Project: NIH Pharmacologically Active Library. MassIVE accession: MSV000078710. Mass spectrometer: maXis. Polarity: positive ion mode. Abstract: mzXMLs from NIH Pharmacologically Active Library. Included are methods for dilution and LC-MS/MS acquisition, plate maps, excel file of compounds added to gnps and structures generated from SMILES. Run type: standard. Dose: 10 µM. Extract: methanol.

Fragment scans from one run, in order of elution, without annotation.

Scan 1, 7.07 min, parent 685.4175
(123.926 4362) / (153.046 4617) / (154.097 4487) / (162.130 5129) / (171.101 3848) / (175.026 4746) / (175.144 4104) / (263.165 5900) / (270.254 4617) / (287.195 4617) / (346.776 6412) / (354.802 7054) / (363.762 6796) / (369.344 5387) / (421.117 3848) / (429.082 4104) / (436.406 3719) / (450.476 3591) / (451.338 5258) / (473.772 6925) / (477.157 5000) / (518.180 3591) / (536.503 6283) / (537.390 4487) / (538.374 3719) / (538.417 10000) / (560.334 5258) / (569.829 3975) / (588.346 3719) / (630.397 6283) / (645.483 5387) / (649.540 4617) / (652.227 3848) / (669.778 5516) / (682.588 5258) / (683.430 4746)

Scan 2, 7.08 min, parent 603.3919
(135.115 7456) / (184.891 5933) / (201.048 7967) / (219.006 5933) / (219.177 7456) / (233.087 9828) / (248.314 5761) / (259.170 6778) / (261.215 6778) / (264.141 7456) / (280.166 8306) / (301.157 5933) / (316.104 6439) / (325.185 7456) / (325.292 7628) / (329.101 6272) / (375.189 5933) / (388.753 6950) / (410.254 7628) / (413.173 6100) / (453.947 9150) / (464.868 7795) / (482.375 6778) / (487.415 7628) / (501.329 6439) / (537.388 9661) / (538.401 5761) / (538.414 7456) / (557.401 6611) / (558.352 7967) / (561.418 6272) / (566.622 6950) / (583.441 5761) / (600.370 9322) / (601.414 6100) / (601.472 10000)

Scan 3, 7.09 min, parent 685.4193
(101.081 9835) / (115.076 8138) / (132.988 7801) / (147.117 7970) / (148.123 5255) / (203.074 8649) / (215.100 9325) / (221.102 10000) / (233.083 6952) / (240.156 8138) / (262.848 7290) / (283.152 7970) / (287.273 8307) / (293.176 8138) / (294.886 7970) / (314.210 5766) / (343.802 8138) / (347.926 5424) / (354.266 8138) / (359.285 7290) / (436.281 5935) / (442.745 7459) / (450.307 5424) / (460.112 6783) / (481.283 9498) / (536.512 7121) / (537.403 6952) / (538.399 6273) / (590.109 7459) / (597.325 7121) / (612.363 6610) / (638.393 5935) / (648.435 7459) / (672.975 6273) / (681.418 7970) / (683.102 8476)

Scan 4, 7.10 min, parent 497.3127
(95.083 4932) / (107.086 6025) / (125.100 6714) / (132.987 5205) / (149.137 4521) / (173.088 5205) / (181.054 5342) / (184.888 6440) / (196.137 5342) / (209.051 5889) / (240.992 5479) / (243.172 5752) / (269.198 5889) / (271.207 5479) / (280.122 6304) / (281.156 7124) / (295.153 4658) / (309.188 6714) / (312.293 5479) / (313.177 4658) / (355.194 10000) / (357.149 5068) / (358.154 5615) / (367.190 6987) / (383.333 6025) / (385.198 5342) / (396.388 5205) / (411.314 5342) / (412.272 5479) / (436.277 5068) / (455.377 4521) / (494.418 4795) / (494.487 7397) / (495.299 7261) / (495.368 5205) / (495.432 5615)

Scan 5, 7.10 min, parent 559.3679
(123.120 8848) / (156.947 9812) / (163.909 7117) / (174.124 8269) / (188.891 6345) / (217.057 10000) / (227.031 7502) / (232.176 7502) / (233.147 6152) / (252.867 7883) / (261.179 7695) / (282.703 7117) / (298.125 6924) / (298.235 8269) / (311.292 6924) / (314.110 7309) / (316.112 9426) / (322.205 7883) / (331.210 6152) / (344.341 6731) / (348.910 8655) / (361.370 6731) / (364.274 6538) / (396.178 5964) / (411.254 7117) / (441.234 7883) / (451.418 6538) / (473.343 7695) / (513.357 7117) / (513.916 5964) / (519.308 9614) / (528.941 5964) / (536.406 8269) / (540.387 8848) / (555.857 8462) / (557.365 6731)

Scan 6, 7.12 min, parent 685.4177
(93.068 9284) / (158.083 10000) / (172.072 8217) / (173.072 6965) / (176.112 6070) / (184.874 7680) / (220.067 6607) / (251.189 8569) / (251.243 8396) / (325.285 6249) / (327.093 6249) / (327.406 9821) / (336.216 6428) / (348.338 6249) / (369.999 7859) / (375.821 6249) / (385.178 8396) / (389.711 6070) / (423.198 5895) / (428.253 9105) / (457.230 8569) / (463.187 9642) / (470.769 7502) / (484.550 8396) / (537.404 7680) / (555.308 7502) / (558.402 5895) / (581.164 6428) / (596.357 7323) / (602.302 6607) / (609.416 6786) / (637.357 6070) / (643.846 5895) / (666.660 6070) / (670.989 6249) / (683.419 6249)

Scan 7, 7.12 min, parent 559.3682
(111.118 6727) / (122.091 5637) / (144.969 9814) / (161.095 4180) / (165.094 8000) / (187.117 9273) / (203.179 8000) / (205.030 5453) / (223.101 5453) / (226.063 4907) / (233.162 10000) / (248.151 4727) / (283.175 6727) / (283.835 8547) / (284.792 9634) / (289.148 9814) / (301.215 6727) / (309.206 4907) / (310.944 6907) / (359.217 6907) / (365.141 6727) / (397.137 5090) / (443.365 4544) / (455.300 7453) / (466.401 9273) / (503.260 5453) / (513.365 5090) / (513.690 7087) / (516.391 8907) / (518.347 8000) / (521.392 6907) / (522.406 6000) / (522.606 7814) / (556.419 7273) / (557.436 8360) / (557.479 7273)

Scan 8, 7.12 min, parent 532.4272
(95.087 4016) / (115.020 3560) / (123.116 4092) / (133.034 4319) / (133.068 4092) / (142.929 3560) / (143.015 10000) / (147.121 3333) / (162.914 2954) / (165.165 2803) / (173.132 2878) / (185.099 3408) / (208.111 2954) / (222.091 3560) / (235.099 4243) / (244.145 3635) / (269.080 3333) / (274.079 4092) / (277.082 3333) / (302.211 3560) / (310.127 3865) / (327.125 2727) / (328.163 2803) / (329.318 2803) / (351.238 3257) / (354.176 3030) / (358.173 3484) / (360.773 3257) / (367.262 3030) / (383.165 3940) / (383.192 3181) / (387.259 3560) / (409.202 2803) / (418.372 2803) / (429.224 3711) / (491.343 3560)

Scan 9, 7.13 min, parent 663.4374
(149.108 3284) / (162.102 3359) / (184.888 3433) / (186.885 2761) / (191.102 3208) / (207.887 4329) / (224.092 3135) / (227.904 2612) / (230.819 3135) / (238.896 2686) / (276.192 2837) / (327.085 2910) / (334.132 3135) / (363.177 2761) / (366.256 3059) / (376.265 2686) / (376.316 2686) / (383.147 8584) / (384.678 2686) / (386.280 3657) / (411.177 3208) / (439.204 10000) / (441.207 2837) / (461.218 3359) / (495.259 4253) / (496.265 4253) / (506.198 3359) / (537.374 3359) / (550.319 3806) / (551.330 6118) / (607.408 3135) / (619.530 2986) / (627.581 2612) / (634.937 2837) / (648.551 2837) / (661.408 3059)

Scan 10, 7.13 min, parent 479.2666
(104.074 6378) / (110.105 6087) / (172.191 6669) / (175.147 5362) / (184.885 6954) / (189.167 10000) / (203.059 5362) / (215.164 5941) / (216.987 5362) / (221.155 5217) / (241.134 5071) / (241.979 7245) / (243.137 6378) / (248.857 4929) / (274.784 6232) / (279.280 5217) / (291.298 5653) / (298.173 7684) / (314.061 4929) / (315.106 5362) / (322.362 5071) / (325.306 9567) / (343.326 5508) / (357.190 5941) / (367.140 5941) / (380.175 6954) / (391.213 5217) / (394.208 6520) / (398.196 6520) / (407.170 5941) / (419.223 5362) / (422.220 6669) / (423.329 5653) / (470.739 6232) / (471.240 5217) / (476.839 5508)

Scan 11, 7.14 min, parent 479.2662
(87.914 5060) / (108.082 5681) / (117.068 5556) / (131.085 5802) / (145.112 5060) / (171.085 6543) / (184.115 7284) / (189.014 4940) / (194.096 5802) / (201.791 5802) / (203.068 6052) / (211.148 5431) / (230.849 5310) / (235.005 7780) / (241.125 4321) / (243.130 5927) / (250.102 4198) / (267.193 4569) / (276.036 4198) / (306.036 6418) / (312.356 4815) / (329.235 4940) / (337.091 10000) / (347.124 5431) / (351.156 4444) / (361.128 5185) / (365.209 5060) / (368.068 4321) / (379.191 7530) / (381.243 5556) / (408.184 5185) / (413.112 5927) / (435.076 6297) / (448.724 6914) / (460.475 4321) / (471.573 5431)

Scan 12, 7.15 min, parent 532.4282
(96.091 2457) / (103.041 4661) / (108.088 2712) / (119.084 3474) / (121.099 4575) / (127.072 3474) / (133.029 3306) / (133.068 3899) / (143.018 10000) / (219.109 5254) / (229.192 3052) / (231.206 4661) / (238.889 3135) / (245.035 3728) / (246.105 2966) / (271.220 4746) / (280.129 4407) / (306.973 3135) / (321.234 3982) / (325.263 2373) / (330.182 2627) / (391.253 2542) / (416.266 3645) / (417.416 2627) / (472.252 3220) / (478.161 3645) / (482.418 2457) / (486.515 3306) / (487.318 2288) / (491.375 2288) / (492.305 2627) / (494.329 3220) / (529.357 2373) / (529.449 2966) / (529.490 3052) / (530.443 2203)

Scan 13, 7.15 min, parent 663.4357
(104.062 2284) / (105.070 3147) / (107.083 2385) / (220.167 2284) / (252.019 2284) / (259.160 2081) / (273.111 2133) / (289.910 2690) / (300.849 1879) / (301.129 3706) / (301.181 2284) / (307.114 2234) / (318.180 1980) / (327.078 5684) / (336.194 2793) / (366.950 2030) / (373.294 2081) / (378.187 1879) / (383.140 3604) / (384.140 1929) / (439.200 4468) / (440.209 1929) / (441.209 2030) / (495.258 10000) / (496.284 3198) / (537.411 2335) / (551.319 1929) / (551.358 2183) / (552.332 3198) / (553.312 1879) / (602.522 2690) / (603.553 1879) / (607.386 3452) / (623.405 2030) / (629.902 2437) / (661.440 2234)

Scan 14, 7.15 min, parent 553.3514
(107.083 4399) / (119.092 5498) / (159.136 4700) / (163.148 4099) / (171.205 4199) / (184.893 4600) / (202.898 4700) / (211.015 3899) / (211.125 4399) / (213.023 4700) / (223.062 5698) / (225.088 3701) / (253.184 4299) / (256.137 3899) / (256.258 3799) / (263.239 5200) / (283.138 4900) / (296.337 4199) / (297.173 3799) / (320.271 4500) / (330.949 3701) / (337.023 4600) / (340.100 3701) / (355.083 6001) / (358.990 5298) / (367.926 4900) / (413.209 4500) / (471.292 4099) / (479.276 4500) / (498.267 4700) / (515.243 4099) / (523.977 4099) / (539.369 4600) / (550.483 3799) / (551.328 10000) / (551.620 5098)

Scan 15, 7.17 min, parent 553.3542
(124.116 4246) / (150.057 4529) / (154.129 4905) / (172.102 4529) / (184.956 3396) / (189.038 3584) / (211.041 3867) / (224.065 4812) / (225.039 3491) / (231.212 4529) / (233.153 4246) / (235.246 3679) / (239.099 4058) / (245.094 4058) / (266.993 3301) / (268.982 3774) / (272.904 3774) / (280.146 3208) / (281.049 4246) / (301.136 4246) / (303.878 3584) / (305.128 3208) / (334.165 3867) / (355.073 3867) / (368.347 4529) / (381.301 3679) / (471.227 3679) / (483.447 4622) / (511.392 5850) / (513.158 3301) / (514.756 3301) / (515.460 3774) / (516.337 4246) / (550.616 5190) / (551.346 10000) / (551.416 3962)

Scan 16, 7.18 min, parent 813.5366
(115.016 2000) / (143.101 2705) / (180.896 3293) / (184.074 1941) / (205.107 3176) / (232.100 2294) / (245.154 3235) / (247.077 2118) / (300.977 1765) / (302.973 2235) / (321.705 2705) / (323.139 1824) / (340.147 1882) / (376.188 2059) / (402.254 2588) / (403.269 2883) / (422.257 2059) / (460.906 1824) / (506.726 1824) / (515.257 2646) / (516.265 1824) / (537.392 5234) / (538.394 10000) / (538.815 1765) / (539.371 2235) / (552.381 2354) / (567.205 2000) / (587.337 1941) / (587.916 2118) / (616.368 1824) / (700.498 2354) / (755.510 2177) / (794.866 3352) / (810.491 1941) / (811.593 2471) / (813.532 1824)

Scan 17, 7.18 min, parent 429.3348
(121.101 4443) / (123.045 3162) / (127.000 3418) / (134.937 3931) / (135.117 4102) / (139.011 5215) / (186.883 3076) / (200.101 2991) / (200.901 4700) / (212.864 2734) / (222.172 3589) / (229.032 4187) / (229.145 3931) / (244.173 4102) / (258.186 3931) / (277.178 3418) / (290.246 3503) / (299.201 3845) / (300.201 3076) / (305.027 2820) / (312.241 2905) / (316.019 2905) / (325.192 3333) / (333.150 5469) / (356.257 4785) / (357.262 6836) / (369.287 2905) / (373.285 8975) / (374.297 4016) / (384.319 2905) / (395.113 3333) / (401.125 3931) / (412.311 3076) / (412.333 7007) / (413.330 10000) / (427.405 3247)

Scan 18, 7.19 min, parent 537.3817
(110.103 10000) / (137.040 7412) / (142.934 8444) / (170.963 6893) / (187.149 8791) / (190.099 8102) / (249.282 9134) / (250.972 7070) / (285.018 8620) / (288.043 7754) / (309.216 8102) / (316.858 6893) / (324.206 7754) / (355.063 6722) / (369.242 7583) / (370.213 6551) / (372.204 8273) / (376.104 6722) / (378.156 7754) / (385.093 7583) / (389.802 7930) / (397.284 7070) / (399.099 6893) / (437.230 9134) / (448.400 6722) / (450.358 7070) / (451.015 7583) / (470.110 7754) / (492.230 9134) / (493.350 6722) / (494.339 6893) / (495.351 7241) / (495.595 8273) / (496.364 7070) / (517.320 9310) / (534.412 6551)

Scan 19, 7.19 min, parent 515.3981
(104.998 2441) / (115.023 6626) / (121.104 2384) / (134.092 1744) / (143.017 10000) / (144.016 2732) / (149.130 2209) / (161.030 2500) / (162.090 2094) / (194.118 3081) / (226.950 2325) / (229.120 2094) / (242.850 2035) / (243.128 2500) / (263.116 1860) / (263.249 3430) / (265.183 1686) / (272.250 2673) / (273.961 3081) / (281.213 2500) / (298.056 2441) / (309.182 2441) / (334.165 2966) / (384.363 2500) / (386.794 2441) / (391.214 2267) / (392.139 1744) / (419.212 2791) / (436.307 1802) / (439.284 2151) / (443.793 3140) / (496.470 2791) / (497.384 3721) / (512.510 1976) / (513.414 4128) / (513.515 1976)

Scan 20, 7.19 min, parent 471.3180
(139.935 6140) / (145.091 8421) / (153.806 6140) / (157.081 6494) / (158.101 6494) / (159.093 5438) / (184.147 10000) / (184.885 5438) / (185.135 7898) / (189.159 8247) / (215.042 8600) / (233.138 7545) / (235.109 6668) / (235.130 8949) / (272.786 10000) / (283.909 5438) / (298.806 5438) / (304.051 5617) / (309.035 9830) / (311.187 7017) / (312.287 5090) / (329.210 4915) / (340.177 6320) / (343.139 4387) / (362.962 7898) / (393.244 6320) / (397.113 6140) / (397.300 5090) / (399.377 5617) / (404.077 5438) / (431.063 5792) / (442.268 5617) / (454.405 7545) / (468.389 5264) / (469.281 4562) / (469.323 6320)

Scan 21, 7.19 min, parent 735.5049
(115.076 7331) / (150.121 6497) / (157.091 6497) / (187.114 5330) / (200.109 7995) / (214.181 8663) / (220.076 6662) / (235.057 5499) / (246.158 6997) / (250.178 7166) / (268.141 9332) / (271.168 5330) / (296.221 5998) / (327.202 5499) / (344.172 6662) / (376.969 5664) / (377.974 7496) / (417.795 10000) / (418.295 8663) / (478.292 6997) / (484.095 6163) / (486.229 5499) / (530.100 7496) / (533.001 6997) / (538.395 5664) / (551.339 7331) / (551.554 5499) / (552.915 5330) / (557.830 5664) / (579.286 6497) / (580.345 5998) / (583.293 7665) / (614.147 7331) / (622.417 7166) / (676.083 9492) / (715.380 5499)

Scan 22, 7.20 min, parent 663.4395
(103.037 2216) / (107.964 3037) / (154.097 3923) / (159.011 2532) / (175.131 2595) / (201.932 3101) / (227.946 2595) / (253.089 3101) / (255.085 2595) / (259.180 2341) / (268.983 2341) / (307.106 2468) / (310.152 2341) / (321.927 2279) / (327.086 5444) / (334.045 2849) / (343.264 2722) / (356.191 2974) / (364.167 2468) / (383.139 9873) / (439.200 10000) / (440.202 3608) / (441.235 2913) / (466.246 2405) / (469.204 2659) / (493.233 2279) / (495.265 8291) / (496.267 6836) / (496.319 2279) / (497.273 2532) / (507.206 2405) / (551.317 6963) / (607.395 2786) / (608.396 4619) / (634.918 3037) / (655.448 2849)

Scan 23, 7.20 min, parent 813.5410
(158.958 1946) / (205.084 2551) / (226.941 3088) / (267.096 1946) / (274.059 2214) / (298.025 2349) / (299.319 2686) / (301.140 2820) / (301.202 2013) / (317.195 2080) / (321.067 2483) / (330.819 1812) / (338.919 2551) / (350.109 2416) / (354.173 2820) / (358.282 2416) / (480.253 2751) / (496.421 2416) / (525.277 1879) / (537.399 6709) / (538.366 2281) / (538.410 2080) / (542.383 1946) / (553.135 1946) / (553.233 2686) / (575.464 2214) / (605.874 2147) / (633.349 1946) / (679.046 2349) / (687.433 2281) / (728.493 2147) / (755.496 2751) / (809.594 2886) / (810.368 2416) / (810.526 2013) / (813.546 10000)

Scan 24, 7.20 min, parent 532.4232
(104.999 4783) / (128.961 3479) / (143.019 5220) / (159.973 4238) / (161.022 4565) / (173.065 5542) / (175.076 3262) / (184.885 10000) / (188.109 3479) / (190.135 3262) / (191.901 3479) / (195.129 6738) / (208.985 4456) / (230.121 5327) / (246.127 4131) / (250.181 4456) / (279.144 3696) / (289.270 5435) / (308.328 4238) / (323.783 3262) / (326.946 3586) / (374.407 4890) / (381.103 4021) / (391.285 3262) / (425.819 7280) / (444.208 3696) / (487.297 3262) / (491.162 4890) / (492.330 5220) / (493.341 3586) / (495.249 3262) / (495.278 5327) / (502.176 3586) / (516.406 3479) / (530.394 3586) / (530.467 3262)

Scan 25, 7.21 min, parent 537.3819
(89.866 5189) / (125.101 7090) / (132.079 5189) / (144.069 6203) / (150.130 5824) / (196.890 6203) / (204.179 6581) / (221.158 5572) / (225.056 6581) / (226.045 6077) / (233.078 5698) / (233.145 6964) / (253.200 6329) / (266.995 6581) / (269.163 5441) / (296.797 5315) / (296.899 4937) / (302.194 5063) / (317.149 5572) / (321.202 4937) / (339.103 6581) / (355.070 10000) / (356.070 6964) / (368.347 7342) / (369.194 9622) / (391.391 5063) / (395.834 5189) / (446.018 5698) / (454.312 6077) / (481.882 6077) / (481.969 5189) / (495.265 7342) / (495.373 5950) / (503.832 6203) / (535.043 5441) / (535.807 5572)

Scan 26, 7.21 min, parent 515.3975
(105.039 3286) / (115.015 4685) / (116.026 2727) / (133.030 3076) / (143.018 10000) / (144.014 2937) / (146.095 3706) / (191.182 2448) / (207.024 2588) / (226.956 2937) / (247.118 2238) / (250.871 2168) / (258.232 2866) / (260.813 2937) / (267.008 3008) / (283.192 2168) / (300.805 2727) / (308.930 3706) / (310.180 2448) / (315.252 3567) / (317.216 2656) / (364.290 2937) / (395.231 2238) / (407.284 3357) / (423.248 2656) / (426.390 2517) / (437.355 2588) / (455.349 3706) / (462.267 2798) / (463.410 2448) / (465.435 2517) / (477.290 2798) / (478.314 2866) / (513.413 3357)

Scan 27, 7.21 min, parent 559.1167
(131.003 10000) / (154.161 6769) / (168.885 5230) / (181.953 5846) / (209.031 5693) / (210.010 7229) / (210.091 6309) / (218.959 7229) / (227.064 7695) / (247.907 5846) / (267.005 5077) / (268.986 6462) / (283.032 6769) / (285.004 5540) / (296.947 5693) / (301.071 6309) / (301.133 5846) / (317.206 5846) / (321.138 5693) / (327.065 5230) / (334.158 6462) / (356.059 5846) / (366.329 6156) / (375.402 5999) / (384.234 5540) / (389.244 5540) / (394.164 7695) / (443.391 5077) / (499.989 7075) / (506.293 6769) / (511.361 6769) / (516.134 6309) / (521.470 5230) / (542.133 6156) / (556.557 8001) / (557.488 6309)

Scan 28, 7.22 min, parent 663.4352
(110.098 2283) / (125.988 2391) / (147.117 2610) / (149.933 2554) / (154.896 2283) / (173.133 2771) / (175.124 2554) / (177.052 2827) / (191.171 2664) / (200.140 2283) / (249.879 2610) / (251.053 3152) / (277.079 2554) / (281.236 2554) / (308.105 2445) / (311.292 2610) / (326.871 2336) / (327.073 2445) / (335.130 2717) / (371.287 2445) / (382.905 2336) / (384.304 3640) / (412.947 2500) / (425.195 2554) / (439.203 5869) / (440.208 3533) / (444.351 2771) / (495.259 10000) / (496.260 6846) / (496.268 3098) / (517.026 2771) / (551.322 5273) / (552.334 2881) / (561.390 2500) / (647.544 2771) / (661.483 2391)

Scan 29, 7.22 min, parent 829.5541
(161.017 2791) / (166.129 3567) / (171.099 2869) / (175.068 4883) / (203.080 3022) / (238.822 3877) / (243.131 3179) / (262.104 3101) / (290.921 3101) / (313.332 2712) / (318.842 3953) / (375.803 3721) / (401.692 3489) / (430.105 4419) / (510.385 3101) / (537.374 3179) / (537.399 3179) / (583.432 2791) / (683.452 2637) / (687.439 2869) / (688.441 2712) / (696.239 2947) / (716.439 3411) / (718.436 4187) / (726.523 2712) / (728.518 7441) / (752.633 2947) / (754.493 3179) / (755.491 8682) / (755.498 10000) / (756.500 7285) / (757.508 3489) / (765.476 3179) / (789.070 2791) / (811.552 3257) / (812.574 3333)

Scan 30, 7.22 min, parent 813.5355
(129.985 8135) / (184.883 5933) / (232.067 9829) / (233.911 5254) / (293.122 8306) / (302.135 5591) / (314.094 6104) / (338.857 6104) / (347.303 6948) / (347.785 5254) / (351.899 9321) / (400.663 6104) / (402.299 5254) / (403.005 6948) / (430.749 7290) / (438.171 6270) / (483.408 7456) / (525.482 7798) / (537.399 10000) / (538.402 8643) / (539.158 6440) / (539.411 5591) / (542.156 5425) / (545.666 6270) / (558.310 6104) / (608.601 5591) / (683.556 6611) / (696.396 6440) / (712.365 5254) / (749.480 5762) / (771.341 5425) / (810.051 5591) / (810.119 6270) / (810.385 5254) / (810.521 5083) / (811.632 5933)

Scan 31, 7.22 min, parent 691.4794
(123.125 8870) / (133.979 7549) / (165.022 10000) / (208.924 9432) / (237.146 6037) / (243.126 6414) / (280.836 7735) / (303.216 5849) / (336.867 6605) / (354.806 5660) / (379.210 6414) / (387.256 6037) / (419.305 5849) / (447.276 6225) / (453.290 5660) / (467.787 6790) / (485.686 6981) / (498.663 6981) / (515.181 8302) / (537.398 6037) / (570.310 7926) / (581.328 6037) / (581.472 8679) / (595.231 7549) / (605.384 8302) / (605.595 9247) / (615.347 5849) / (629.411 6037) / (648.506 6790) / (649.252 7926) / (670.665 8870) / (677.880 5849) / (680.074 5849) / (688.423 6225) / (688.458 6605) / (689.574 6414)

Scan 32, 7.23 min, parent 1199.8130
(99.989 473) / (158.026 681) / (187.076 577) / (334.882 577) / (397.733 621) / (415.005 547) / (440.194 651) / (485.511 503) / (505.071 651) / (514.901 518) / (517.845 666) / (518.901 503) / (521.697 681) / (537.140 695) / (537.392 10000) / (537.460 814) / (538.399 4053) / (539.407 1154) / (539.537 695) / (540.408 1021) / (547.341 562) / (551.329 488) / (589.317 606) / (608.410 592) / (609.063 740) / (638.193 636) / (665.505 681) / (685.440 3357) / (686.439 1968) / (686.510 533) / (687.000 518) / (687.424 947) / (726.437 606) / (823.560 473) / (928.940 577) / (1197.937 651)

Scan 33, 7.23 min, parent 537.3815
(101.073 4492) / (125.910 4576) / (151.093 3221) / (151.144 3136) / (156.845 3645) / (163.118 5087) / (193.110 3814) / (196.198 3391) / (206.864 3136) / (223.064 10000) / (231.219 3475) / (233.081 3136) / (249.190 3560) / (253.862 3729) / (265.106 3645) / (269.973 3136) / (269.996 3984) / (283.032 3645) / (287.010 3221) / (294.159 3984) / (300.066 7798) / (312.329 3645) / (327.180 4407) / (355.072 3560) / (369.202 4918) / (390.038 3645) / (395.271 3645) / (395.366 3221) / (420.141 3814) / (423.928 4153) / (430.766 4407) / (479.215 3475) / (483.373 3645) / (495.258 3475) / (504.299 4492) / (535.392 3475)

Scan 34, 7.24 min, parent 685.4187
(101.063 9204) / (122.133 5872) / (134.092 6030) / (164.144 5553) / (185.113 6347) / (239.096 6030) / (243.145 4760) / (285.011 8249) / (320.204 5237) / (369.245 6663) / (372.292 4760) / (381.201 6821) / (383.123 6985) / (387.257 5553) / (413.344 8407) / (419.338 6505) / (433.435 7301) / (438.276 6663) / (471.574 6985) / (497.270 6663) / (503.305 4760) / (538.391 5079) / (554.324 5395) / (596.772 5711) / (612.422 5711) / (681.367 7617) / (681.460 10000) / (682.219 6663) / (682.469 5079) / (682.531 4760) / (683.429 4918) / (683.439 5553) / (683.764 7143)

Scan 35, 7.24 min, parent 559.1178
(121.108 2825) / (144.935 2147) / (147.010 2937) / (170.997 2090) / (207.030 6895) / (220.925 2260) / (223.060 2993) / (225.038 1921) / (226.044 5591) / (226.956 2147) / (250.181 2203) / (253.007 2542) / (265.132 2203) / (267.015 2260) / (269.976 2260) / (282.045 3052) / (293.193 2656) / (307.152 2373) / (327.256 2485) / (333.809 2937) / (342.921 2090) / (343.010 3503) / (349.290 2317) / (357.069 2373) / (362.348 3052) / (389.932 1978) / (416.287 2485) / (473.737 3164) / (475.329 1978) / (498.703 2090) / (531.958 1921) / (556.355 2147) / (556.459 2598) / (556.571 2090) / (557.470 3843) / (559.126 10000)

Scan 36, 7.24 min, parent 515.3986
(98.060 6069) / (115.020 9281) / (123.120 6424) / (131.067 4284) / (131.971 5714) / (133.979 6424) / (142.934 4879) / (142.982 6307) / (143.017 10000) / (149.035 6186) / (175.134 6424) / (177.091 5948) / (189.159 5476) / (196.023 3688) / (216.179 4045) / (219.177 5714) / (230.115 4641) / (243.142 4403) / (244.167 3807) / (259.224 5831) / (301.143 5000) / (313.050 4045) / (313.797 4045) / (314.108 4403) / (319.116 3807) / (358.162 3807) / (371.198 5355) / (379.303 3926) / (389.302 4165) / (407.252 4762) / (429.816 4165) / (487.218 4403) / (512.411 3926) / (512.442 6545) / (513.385 4641) / (513.470 5476)

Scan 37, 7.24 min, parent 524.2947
(59.959 854) / (88.884 690) / (95.081 660) / (99.969 779) / (107.087 660) / (111.118 630) / (146.100 795) / (164.831 735) / (167.174 720) / (168.965 8110) / (168.995 720) / (169.968 1229) / (170.961 8848) / (171.970 1320) / (183.982 615) / (187.109 615) / (222.124 660) / (240.038 3389) / (242.037 3779) / (254.205 914) / (258.907 720) / (310.313 660) / (311.155 630) / (311.293 10000) / (312.296 2413) / (325.181 615) / (326.173 765) / (339.330 660) / (355.342 690) / (367.362 660) / (374.253 779) / (390.360 870) / (482.349 795) / (495.291 704) / (521.308 660)

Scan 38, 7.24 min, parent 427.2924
(45.030 3553) / (101.107 7368) / (107.089 5789) / (109.104 6713) / (117.059 5263) / (121.106 10000) / (138.859 5789) / (142.941 7368) / (158.106 4344) / (167.144 5789) / (169.045 4079) / (175.163 5789) / (181.097 4474) / (184.107 4607) / (200.107 5397) / (201.130 5397) / (209.120 4737) / (215.109 5134) / (218.111 5397) / (230.197 5789) / (240.141 5000) / (241.054 4474) / (255.196 5263) / (257.133 5789) / (268.167 3421) / (283.189 4474) / (297.219 4474) / (312.290 6842) / (322.259 6316) / (371.958 5526) / (385.386 5134) / (393.919 4211) / (411.375 4474) / (412.329 6449) / (424.395 4344) / (425.298 3421)

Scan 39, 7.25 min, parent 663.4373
(147.117 2135) / (184.902 2084) / (202.159 2135) / (215.153 2344) / (224.101 2448) / (251.052 2188) / (307.092 2031) / (327.078 4114) / (328.099 2344) / (367.820 3074) / (382.274 2344) / (382.839 2084) / (383.135 9585) / (384.158 2656) / (385.151 2240) / (439.199 4688) / (440.196 3176) / (440.265 2448) / (463.406 2448) / (494.556 2031) / (495.263 10000) / (496.265 2188) / (498.268 2551) / (528.429 2084) / (551.329 8022) / (552.315 2188) / (552.347 7188) / (553.314 2500) / (559.100 2448) / (577.352 2135) / (607.395 6040) / (608.418 2551) / (645.388 2291) / (645.479 2084) / (651.419 2188) / (661.476 2291)

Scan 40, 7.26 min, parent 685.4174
(79.103 4874) / (128.961 7001) / (166.116 5249) / (177.951 5123) / (231.022 6125) / (234.984 4748) / (259.135 4625) / (278.237 5123) / (283.256 4748) / (294.845 4748) / (303.188 6377) / (303.236 5123) / (341.210 5000) / (347.281 5123) / (352.045 5627) / (355.054 5249) / (369.268 6125) / (384.153 7247) / (407.250 5249) / (423.203 5627) / (423.289 5627) / (440.210 6875) / (441.536 5627) / (497.265 6125) / (509.275 6251) / (550.362 4874) / (553.331 10000) / (586.407 5627) / (599.337 4874) / (609.382 4748) / (621.455 5999) / (659.424 6251) / (662.351 5375) / (683.407 8998)
